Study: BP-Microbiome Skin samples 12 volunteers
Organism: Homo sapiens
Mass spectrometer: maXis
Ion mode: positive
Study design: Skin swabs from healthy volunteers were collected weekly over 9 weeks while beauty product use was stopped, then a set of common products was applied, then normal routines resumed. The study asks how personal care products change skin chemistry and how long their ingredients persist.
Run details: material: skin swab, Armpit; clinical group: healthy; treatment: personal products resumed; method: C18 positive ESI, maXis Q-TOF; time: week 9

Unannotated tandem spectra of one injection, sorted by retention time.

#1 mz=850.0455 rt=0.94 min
220.9335: 0.27
250.9149: 0.25
327.1729: 0.22
334.9239: 0.38
337.9211: 0.29
344.9331: 0.30
359.9347: 0.30
360.9348: 0.23
411.9474: 0.28
451.9504: 0.25
452.9360: 0.27
463.4675: 0.23
471.9718: 0.31
520.9992: 0.37
537.2133: 0.28
543.9687: 0.35
602.9034: 0.34
635.9471: 0.44
643.8704: 0.28
655.9825: 0.32
657.1083: 0.23
675.9771: 0.47
694.0223: 0.25
696.0101: 0.31
726.5661: 0.27
807.9936: 1.00
847.9699: 0.29
850.0467: 0.46

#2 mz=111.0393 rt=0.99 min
87.0052: 0.57
88.0217: 1.00
91.0114: 0.50
96.0108: 0.48
99.0118: 0.49
108.0146: 0.44

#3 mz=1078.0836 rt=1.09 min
154.0945: 0.13
156.9741: 0.19
157.0338: 0.13
157.0538: 0.15
157.0851: 1.00
158.0849: 0.22
159.0606: 0.17
421.9654: 0.09
458.9295: 0.11
501.1544: 0.17
658.7808: 0.13
677.9861: 0.17
702.8326: 0.10
725.6395: 0.09
807.9778: 0.09
815.0849: 0.10
816.9987: 0.12
836.8287: 0.11
866.7006: 0.08
884.5771: 0.09
922.0123: 0.11
944.9276: 0.13
956.7151: 0.12
965.7937: 0.11
1011.5831: 0.09
1023.0149: 0.13
1024.9105: 0.10
1027.8464: 0.13

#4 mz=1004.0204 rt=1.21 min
278.8457: 0.21
526.8965: 0.11
572.5303: 0.03
643.0587: 0.09
734.9440: 0.34
760.4038: 0.19
812.5105: 0.28
821.3343: 0.03
861.9201: 0.08
865.7296: 0.03
883.6789: 0.16
924.0054: 0.20
943.9874: 1.00
944.0847: 0.20
944.9847: 0.35
1001.3665: 0.15

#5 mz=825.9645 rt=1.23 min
221.1641: 0.24
243.8892: 0.19
247.9418: 0.15
262.8945: 0.23
302.9264: 0.18
313.9407: 0.19
315.9092: 0.21
357.9086: 0.21
403.9575: 0.27
429.7681: 0.16
469.9188: 0.19
544.8381: 0.18
582.9322: 0.27
583.9166: 0.16
605.0287: 0.16
619.0695: 0.20
643.0385: 0.16
689.9958: 0.19
693.9649: 0.15
696.9583: 0.21
711.9744: 0.18
734.7932: 0.24
746.9133: 0.25
753.1141: 0.15
807.0741: 0.21
817.2432: 0.21
822.0311: 0.24
825.9730: 1.00

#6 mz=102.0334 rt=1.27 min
88.0229: 1.00
100.0338: 0.44

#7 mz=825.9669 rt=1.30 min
263.9043: 0.22
266.8772: 0.33
321.9336: 0.20
431.1167: 0.27
443.8354: 0.04
451.9128: 0.15
480.0209: 0.21
494.2449: 0.04
511.7479: 0.17
581.7137: 0.15
603.0060: 0.20
666.6413: 0.27
692.9178: 0.18
693.9438: 0.17
710.7919: 0.26
717.8902: 0.26
718.9932: 0.20
723.6862: 0.13
725.0078: 0.26
727.1343: 0.32
738.3160: 0.32
743.7057: 0.37
753.7634: 0.19
784.5754: 0.20
822.0251: 0.30
823.0123: 0.26
825.9680: 1.00

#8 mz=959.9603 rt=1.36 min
249.1545: 0.17
328.8326: 0.20
332.0921: 0.06
356.8224: 0.21
362.9240: 0.13
394.0265: 0.16
397.6771: 0.28
415.9392: 0.19
515.0583: 0.11
548.3049: 0.19
571.1418: 0.03
596.9435: 0.23
672.8557: 0.03
709.3772: 0.12
841.8389: 0.12
856.2154: 0.22
874.1957: 0.16
882.9044: 0.20
894.8586: 0.24
896.0543: 0.15
899.5269: 0.16
917.8877: 0.09
958.0000: 0.27
959.9574: 1.00

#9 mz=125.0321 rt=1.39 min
106.9615: 0.19
117.9498: 0.98
125.0335: 1.00

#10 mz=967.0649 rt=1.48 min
229.9591: 0.28
266.0011: 0.20
297.9268: 0.31
433.9445: 0.21
469.9738: 0.14
498.8296: 0.18
499.9846: 0.14
532.3863: 0.18
565.9707: 0.24
669.6935: 0.15
676.1860: 0.08
677.9883: 0.22
678.9440: 0.20
689.2335: 0.16
750.1818: 0.27
751.1622: 0.17
782.1105: 0.20
789.4495: 0.09
789.6841: 0.10
790.0360: 0.19
919.2557: 0.14
922.0168: 1.00
922.0857: 0.22
922.4891: 0.10
922.5314: 0.13
923.0130: 0.18
924.0717: 0.14
927.0714: 0.15

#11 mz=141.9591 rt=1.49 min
114.9850: 0.32
125.0597: 0.97
125.0953: 1.00

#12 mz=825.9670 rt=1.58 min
125.0930: 0.43
187.0072: 0.41
241.9403: 0.52
251.8730: 0.05
285.2320: 0.17
337.9063: 0.26
377.9211: 0.60
419.9301: 0.37
450.9116: 0.24
523.1520: 0.05
539.9304: 0.26
644.1124: 0.48
665.1226: 0.30
680.9343: 0.42
693.9488: 0.27
693.9959: 0.05
695.9349: 0.50
778.8669: 0.23
789.9911: 0.37
799.6137: 0.39
801.4023: 0.05
808.1470: 0.19
822.0334: 0.27
823.0267: 0.30
824.0308: 0.28
824.2362: 0.36
825.9621: 1.00

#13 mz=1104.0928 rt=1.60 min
95.9331: 0.10
166.0658: 0.12
181.0208: 0.13
181.0797: 0.11
183.0992: 1.00
183.1306: 0.16
184.0504: 0.10
184.0987: 0.16
185.0415: 0.13
185.0766: 0.19
293.1320: 0.13
319.9319: 0.08
458.7291: 0.09
486.8785: 0.08
510.5970: 0.10
691.7196: 0.08
737.2086: 0.13
751.2708: 0.12
767.9317: 0.08
807.0509: 0.09
842.4271: 0.11
842.5367: 0.10
922.7241: 0.09
926.9620: 0.14
942.7711: 0.12
943.9987: 0.25
1039.9523: 0.09
1083.9100: 0.09

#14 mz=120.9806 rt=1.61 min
84.9595: 1.00
88.0247: 0.97
102.9693: 0.41

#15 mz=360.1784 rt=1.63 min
105.0356: 0.33
163.0715: 1.00
164.0786: 0.36
168.0261: 0.35
316.0574: 0.37
331.2127: 0.31
335.9906: 0.24

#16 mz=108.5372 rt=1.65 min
76.9542: 0.09
90.9489: 1.00
96.0094: 0.89

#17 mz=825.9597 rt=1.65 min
183.0996: 0.39
215.9709: 0.43
238.9502: 0.50
245.8862: 0.76
263.8957: 0.33
266.8835: 0.44
335.8995: 0.49
337.8953: 1.00
337.9246: 0.49
449.9032: 0.35
469.9318: 0.40
472.9087: 0.49
499.1535: 0.53
501.1185: 0.51
554.9534: 0.36
565.9609: 0.40
581.9195: 0.39
615.4537: 0.39
649.1116: 0.34
671.0674: 0.37
694.9440: 0.34
720.6514: 0.39
725.4838: 0.47
747.2061: 0.34
762.7512: 0.35
822.0183: 0.36
824.0249: 0.42
825.9642: 0.99

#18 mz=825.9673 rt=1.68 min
171.9501: 0.54
245.8893: 0.40
312.8953: 0.38
313.9405: 0.34
321.9192: 0.39
339.8861: 0.42
358.9067: 0.28
366.9836: 0.36
373.0790: 0.66
379.0891: 0.28
389.7802: 0.38
469.9176: 0.26
543.9426: 0.30
546.6118: 0.23
561.9247: 0.54
577.9796: 0.41
582.3657: 0.41
675.9738: 0.52
677.9496: 0.37
693.9592: 0.31
740.9106: 0.39
748.8808: 0.50
768.9017: 0.34
785.0595: 0.34
822.0052: 0.28
822.6732: 0.42
823.0096: 0.43
825.9606: 1.00

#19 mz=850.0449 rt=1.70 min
297.9233: 0.18
299.9340: 0.16
319.9321: 0.19
320.9214: 0.14
349.9428: 0.13
357.7769: 0.18
370.9971: 0.14
399.1652: 0.12
471.9454: 0.16
487.1245: 0.21
495.1778: 0.08
523.9664: 0.25
571.4937: 0.28
617.2949: 0.21
626.8193: 0.10
631.8961: 0.10
655.9775: 0.17
675.9656: 0.22
677.0029: 0.17
735.1486: 0.09
748.6254: 0.18
771.7932: 0.14
788.6342: 0.19
807.9999: 1.00
808.1448: 0.30
809.0055: 0.27
847.9468: 0.09
850.0363: 0.36

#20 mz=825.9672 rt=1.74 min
168.0235: 0.04
228.8930: 0.22
236.9599: 0.34
263.9040: 0.13
266.8867: 0.33
272.9318: 0.37
315.8877: 0.29
338.8972: 0.28
444.0905: 0.19
450.8142: 0.34
455.9019: 0.29
470.8961: 0.34
470.9651: 0.12
502.7974: 0.27
529.9622: 0.25
538.9836: 0.29
578.6486: 0.35
583.9351: 0.27
594.9632: 0.21
656.9039: 0.33
664.9890: 0.17
710.7064: 0.24
734.6845: 0.34
746.0760: 0.24
762.9815: 0.18
821.9929: 0.34
825.9745: 1.00

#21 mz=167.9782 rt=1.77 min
116.9665: 0.64
120.0445: 0.05
126.9497: 0.53
133.1082: 0.05
146.0286: 0.33
149.9607: 0.29
167.9748: 1.00

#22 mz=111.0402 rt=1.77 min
99.0144: 1.00
109.0916: 0.48

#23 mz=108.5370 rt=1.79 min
87.0057: 0.34
90.9508: 0.38
97.5165: 0.41
98.5120: 1.00

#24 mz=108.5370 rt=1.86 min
87.0038: 0.66
90.9478: 0.36
95.5092: 0.25
96.0091: 0.59
97.5166: 0.32
98.5120: 1.00

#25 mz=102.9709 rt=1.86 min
88.0080: 0.48
88.0224: 1.00
97.0294: 0.58

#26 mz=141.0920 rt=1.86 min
82.0261: 0.59
85.9593: 0.56
88.9504: 0.76
98.9523: 0.62
108.1180: 0.08
116.9652: 0.63
116.9932: 0.74
117.9995: 0.47
118.9689: 0.76
121.9777: 0.85
141.0928: 1.00

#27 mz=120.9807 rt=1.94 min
84.9620: 1.00
86.0256: 0.05
88.0247: 0.65
97.0271: 0.40
102.0158: 0.53
102.9697: 0.51

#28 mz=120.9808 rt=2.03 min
82.1089: 0.42
82.9903: 0.09
84.9614: 0.54
88.0213: 1.00
102.0338: 0.94
102.9657: 0.84
106.0301: 0.67
111.0374: 0.88

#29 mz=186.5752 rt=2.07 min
85.9667: 0.16
95.0880: 0.16
111.0815: 0.23
125.0997: 0.14
130.0618: 0.18
132.9638: 0.19
139.0233: 0.23
142.0374: 0.19
151.0216: 0.30
154.9359: 0.17
157.0080: 0.39
158.9754: 0.28
161.9810: 0.05
164.0024: 0.20
165.0478: 0.44
165.9454: 0.09
166.0628: 1.00
167.0253: 0.08
167.0664: 0.09
168.1164: 0.10
168.9913: 0.22
169.9747: 0.09
175.0681: 0.40
175.1056: 0.18
177.0524: 0.27
178.0688: 0.26
183.1158: 0.05
184.0720: 0.23

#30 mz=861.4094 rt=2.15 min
169.0507: 0.31
184.0423: 0.28
186.0868: 0.37
241.9959: 0.29
252.0781: 0.42
319.1263: 0.24
329.1138: 0.38
348.0079: 0.29
349.1288: 0.23
357.3821: 0.30
415.1087: 0.25
456.0338: 0.32
459.1167: 0.25
459.1976: 0.25
475.0446: 0.24
489.8791: 0.31
499.8866: 0.25
501.1842: 0.44
502.1693: 0.30
517.7823: 0.34
548.9800: 0.24
571.2227: 0.48
587.2567: 1.00
631.1515: 0.37
635.0830: 0.39
678.0168: 0.35
788.6283: 0.34
807.1696: 0.35

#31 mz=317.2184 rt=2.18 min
87.0557: 0.07
111.0899: 0.16
126.1023: 0.08
127.0863: 0.12
127.1066: 0.08
128.0699: 0.07
130.0845: 0.17
149.0575: 0.08
172.1057: 0.08
181.0851: 0.08
189.1337: 0.17
194.1504: 0.11
198.0868: 0.07
200.1064: 0.08
215.1193: 0.10
217.0474: 0.10
223.0423: 0.09
231.1444: 0.12
236.1835: 0.08
239.0947: 0.08
239.1777: 0.09
247.0785: 0.07
248.9161: 0.08
257.1406: 0.07
276.2029: 0.07
290.0837: 0.09
300.2071: 0.16
317.2181: 1.00

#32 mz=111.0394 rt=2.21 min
79.0187: 0.33
87.0038: 1.00
89.9375: 0.29
92.9830: 0.35
95.0105: 0.36
96.0071: 0.09
97.0275: 0.36
98.9452: 0.05
98.9610: 0.08
101.8673: 0.18
106.0199: 0.30

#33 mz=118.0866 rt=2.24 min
100.0278: 0.20
118.0855: 1.00

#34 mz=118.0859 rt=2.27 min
98.9511: 0.13
118.0864: 1.00

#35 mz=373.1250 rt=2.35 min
89.0592: 0.36
101.0583: 0.48
181.0797: 0.41
186.0488: 0.26
189.9876: 0.52
203.9803: 0.05
211.0504: 0.41
268.0865: 0.43
279.2009: 0.39
285.0038: 0.28
296.9907: 0.23
305.8464: 0.37
337.2891: 0.52
343.1852: 0.30
371.1693: 0.24
371.2115: 0.35
373.1236: 1.00

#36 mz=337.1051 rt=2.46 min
109.0626: 0.33
111.0375: 0.26
130.0482: 0.26
201.0551: 0.28
218.0736: 0.31
220.9364: 0.27
243.0719: 0.40
277.0294: 0.30
287.8736: 0.27
301.1607: 0.22
301.2332: 0.03
303.1892: 0.12
305.6865: 0.40
317.1964: 0.23
318.0255: 0.37
334.3783: 0.16
337.1082: 1.00

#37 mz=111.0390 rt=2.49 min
88.0248: 0.47
91.9450: 0.32
98.5123: 1.00
99.0124: 0.54
99.5294: 0.37

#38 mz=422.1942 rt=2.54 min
125.0597: 0.26
133.0601: 0.32
144.0130: 0.35
173.0912: 0.30
179.0463: 0.77
181.0851: 0.18
198.2435: 0.31
207.0782: 0.38
215.0459: 0.30
233.0746: 0.36
235.0606: 0.36
253.0259: 0.32
253.0733: 0.33
288.1132: 0.34
293.1219: 0.37
308.0966: 0.30
308.9100: 0.17
309.0933: 0.26
310.0746: 0.29
313.2119: 0.47
319.0544: 0.27
327.1190: 0.22
333.9314: 0.20
348.1601: 0.21
363.1968: 0.22
364.9340: 0.15
403.1108: 0.29
422.1973: 1.00

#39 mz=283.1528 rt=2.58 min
80.9512: 0.30
80.9656: 0.16
95.0454: 0.30
123.1221: 0.31
145.0574: 0.49
162.0228: 0.30
168.7950: 0.14
205.0949: 0.32
206.2038: 0.13
231.1031: 0.34
237.2510: 0.04
253.2189: 0.23
258.0692: 0.17
258.9769: 0.27
265.1449: 0.33
267.2021: 0.19
276.1072: 0.04
276.2856: 0.04
281.1309: 0.30
283.1489: 1.00

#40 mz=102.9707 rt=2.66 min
79.0159: 0.37
84.9578: 0.23
88.0239: 1.00
97.8744: 0.13
101.0703: 0.10

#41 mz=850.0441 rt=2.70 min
101.0683: 0.23
228.9714: 0.24
263.1652: 0.19
289.9348: 0.27
302.1034: 0.19
364.9416: 0.19
372.2502: 0.22
399.0381: 0.20
421.0960: 0.23
447.0113: 0.19
451.9634: 0.19
531.1806: 0.25
542.9742: 0.20
543.9521: 0.24
549.0547: 0.33
565.0535: 0.19
570.1163: 0.20
611.0333: 0.21
623.2508: 0.19
651.7126: 0.23
655.9876: 0.19
671.6600: 0.19
675.9481: 0.20
780.8768: 0.22
807.9966: 1.00
809.0101: 0.41
813.1053: 0.21
850.0433: 0.27

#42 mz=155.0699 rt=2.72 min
81.0836: 0.54
85.0664: 0.52
109.0685: 0.32
113.9649: 0.35
114.0957: 0.37
116.1261: 0.04
118.9407: 0.14
127.0771: 0.29
137.0580: 0.42
155.0735: 1.00

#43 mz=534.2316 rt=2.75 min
135.0418: 0.65
137.0589: 1.00
138.0654: 0.53
149.0639: 0.36
153.0536: 0.38
161.0600: 0.44
162.0733: 0.37
167.0716: 0.84
194.0618: 0.30
223.1343: 0.26
226.1197: 0.24
243.0888: 0.25
254.0895: 0.27
259.0664: 0.24
271.0996: 0.69
272.0952: 0.33
273.0987: 0.30
284.9535: 0.34
285.1110: 0.78
296.1143: 0.32
297.1175: 0.25
315.1191: 0.53
325.2628: 0.25
327.1118: 0.29
348.2417: 0.28
354.9961: 0.35
394.0700: 0.25
486.0325: 0.29

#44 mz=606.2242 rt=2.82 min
115.0341: 0.45
161.0627: 0.49
208.0090: 0.93
221.0872: 0.77
242.0858: 0.49
255.9722: 0.59
257.0324: 0.48
261.1312: 0.49
297.1416: 0.48
301.0989: 0.51
307.1134: 0.78
327.0976: 0.59
332.0308: 0.63
354.1316: 0.59
367.1172: 0.58
373.1292: 0.49
400.0635: 0.52
415.1413: 0.51
454.0919: 0.61
460.1229: 0.49
465.1040: 0.63
479.0982: 0.47
487.2958: 0.61
542.9467: 0.47
586.4991: 1.00
589.2078: 0.63
590.2071: 0.61
604.3690: 0.58

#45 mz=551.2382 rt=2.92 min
169.0585: 0.39
260.0400: 0.48
267.1013: 0.42
269.1136: 0.80
270.0986: 0.41
279.1340: 0.55
279.1810: 0.41
280.1351: 0.48
291.1241: 0.38
295.1846: 0.51
298.1292: 0.53
301.1160: 0.40
328.1445: 0.42
331.1148: 0.37
337.1381: 0.51
362.1860: 0.41
379.1550: 0.40
412.1492: 0.42
423.1687: 0.40
423.6576: 0.40
441.1629: 0.41
496.0274: 0.45
507.2352: 0.58
508.2551: 0.37
519.5209: 0.38
520.1691: 0.59
527.9920: 0.48
551.2378: 1.00

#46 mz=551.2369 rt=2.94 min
111.0794: 0.47
129.0662: 0.40
151.9808: 0.53
169.0533: 0.49
207.1239: 0.42
237.1162: 0.44
246.0983: 0.49
250.1188: 0.45
270.1149: 0.40
283.1844: 0.37
287.1300: 0.51
291.1410: 0.63
312.1222: 0.44
337.0993: 0.44
354.1895: 0.44
408.0952: 0.46
411.0965: 0.43
429.3024: 0.50
446.2802: 0.39
496.1381: 0.53
522.1159: 0.45
525.9932: 0.43
527.0103: 0.50
527.4722: 0.38
534.2106: 0.41
536.9967: 0.43
538.4995: 0.38
551.2368: 1.00

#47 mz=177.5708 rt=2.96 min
97.9648: 0.46
111.0794: 1.00
114.0787: 0.16
141.0947: 0.59
147.0465: 0.50
152.9577: 0.05
157.0612: 0.59
162.0302: 0.44
167.0921: 0.45
176.0143: 0.40

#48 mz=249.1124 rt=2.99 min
92.0575: 0.56
95.0861: 0.53
111.1192: 0.61
115.0745: 0.53
116.8749: 0.06
149.0930: 0.19
156.1333: 0.50
177.0418: 0.42
187.1160: 0.47
192.0758: 0.32
194.0784: 0.63
195.1017: 0.26
214.1199: 0.33
221.0871: 0.40
233.1171: 0.78
234.0833: 0.39
234.1684: 0.55
236.0827: 0.53
249.1146: 1.00

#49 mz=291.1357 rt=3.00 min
107.0891: 0.71
115.0725: 0.46
116.0159: 1.00
126.1291: 0.53
127.1111: 0.46
140.0566: 0.58
143.0699: 0.60
143.0889: 0.69
144.0154: 0.69
162.0229: 0.73
177.0948: 0.76
179.0712: 0.48
179.1110: 0.58
181.0799: 0.42
186.1168: 0.57
188.0909: 0.69
189.1010: 0.57
193.1046: 0.68
202.1109: 0.70
210.9149: 0.43
231.1122: 0.48
233.0868: 0.62
248.1297: 0.40
250.1001: 0.62
271.0963: 0.62
274.1201: 0.60
275.1205: 0.47
279.2044: 0.42

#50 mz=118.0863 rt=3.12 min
80.9423: 0.15
118.0861: 1.00

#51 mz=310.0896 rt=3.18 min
125.0975: 0.38
142.0753: 0.34
161.0071: 0.35
174.9742: 0.40
177.9953: 0.34
185.1498: 0.30
187.1595: 0.34
189.1228: 0.35
211.0752: 0.54
222.8702: 0.44
245.0890: 0.36
246.1005: 0.32
247.0442: 0.38
248.0873: 0.29
255.0760: 0.28
258.0659: 0.40
258.1521: 0.41
263.1054: 0.76
263.1276: 0.28
263.1366: 0.31
264.1125: 0.37
269.0705: 0.44
273.1061: 0.48
286.0754: 0.47
291.0981: 1.00
291.1411: 0.38
292.1392: 0.46
310.0851: 0.41
